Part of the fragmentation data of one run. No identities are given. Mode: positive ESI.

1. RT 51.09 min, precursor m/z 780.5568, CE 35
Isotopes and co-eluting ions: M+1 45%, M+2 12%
ProductMz  I(rel) (%)
281.0349  27
500.3444  100
502.2158  80
518.2248  46
520.5653  57
638.5679  33
720.0925  50
744.0425  29
744.7158  50
762.5044  26

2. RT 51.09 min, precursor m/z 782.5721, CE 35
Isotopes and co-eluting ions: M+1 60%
ProductMz  I(rel) (%)
299.0290  47
500.3577  60
502.2441  100
503.0751  36
519.8974  34
520.5698  58
559.1164  38
599.7861  28
670.1791  41
698.2135  28

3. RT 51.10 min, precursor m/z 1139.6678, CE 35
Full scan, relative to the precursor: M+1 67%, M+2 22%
ProductMz  I(rel) (%)
1081.5870  100
1082.6853  8
1121.6345  42

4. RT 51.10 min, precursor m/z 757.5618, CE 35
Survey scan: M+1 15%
ProductMz  I(rel) (%)
478.4225  20
486.4301  23
496.3176  32
497.4656  14
500.4796  100
501.6686  38
531.3752  14
615.5128  14
738.6536  27
740.5861  13

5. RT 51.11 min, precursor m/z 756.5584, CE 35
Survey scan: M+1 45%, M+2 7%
ProductMz  I(rel) (%)
285.1440  20
478.2864  43
496.4026  75
500.3322  100
518.3260  26
593.4753  21
599.9892  23
613.4726  18
710.2123  28
738.5897  20

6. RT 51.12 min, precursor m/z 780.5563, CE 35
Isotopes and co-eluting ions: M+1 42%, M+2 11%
ProductMz  I(rel) (%)
266.9794  12
297.2045  14
416.6797  12
500.3522  100
502.2817  91
582.4514  14
597.3826  12
720.4787  64
733.4293  13
744.1518  28

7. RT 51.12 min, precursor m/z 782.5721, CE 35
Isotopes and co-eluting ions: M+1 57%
ProductMz  I(rel) (%)
487.7016  8
491.3732  11
501.4873  19
502.3621  73
520.2332  100
521.6371  28
529.0345  11
599.4427  9
683.7117  9
744.3829  8

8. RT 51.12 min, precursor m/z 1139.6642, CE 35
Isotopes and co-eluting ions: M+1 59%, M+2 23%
ProductMz  I(rel) (%)
1010.5690  4
1081.6274  100
1082.6501  7
1121.5479  43

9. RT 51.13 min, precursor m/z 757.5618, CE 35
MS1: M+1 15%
ProductMz  I(rel) (%)
375.8635  28
478.3994  24
496.2907  47
500.4395  100
501.4180  13
502.2576  17
518.4078  13
574.1536  22
614.9714  12
739.3433  22

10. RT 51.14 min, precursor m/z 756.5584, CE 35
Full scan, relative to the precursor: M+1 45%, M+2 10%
ProductMz  I(rel) (%)
479.1910  13
494.3163  15
496.3377  44
500.4496  100
501.3511  21
563.8881  13
573.6177  22
594.2684  20
726.8085  14
737.8218  29

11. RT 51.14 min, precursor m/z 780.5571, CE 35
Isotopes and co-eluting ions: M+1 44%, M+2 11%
ProductMz  I(rel) (%)
500.4817  100
501.8538  43
502.5997  41
520.5739  28
576.3275  53
640.0917  30
654.6562  47
720.7449  97
721.5968  55
761.6082  35

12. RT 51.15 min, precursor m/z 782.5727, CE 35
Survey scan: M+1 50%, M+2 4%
ProductMz  I(rel) (%)
469.3097  10
500.3533  12
501.3892  30
502.2643  43
519.2670  16
520.3623  100
525.1977  18
561.0945  12
599.4636  20
651.3764  16

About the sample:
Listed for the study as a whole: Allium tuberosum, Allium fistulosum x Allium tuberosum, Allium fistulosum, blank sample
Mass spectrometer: LTQ-FT (Thermo Fisher Scientific)
Sample: tissue: leaf; organism: Allium fistulosum; cultivar: Nissatonegi
Project: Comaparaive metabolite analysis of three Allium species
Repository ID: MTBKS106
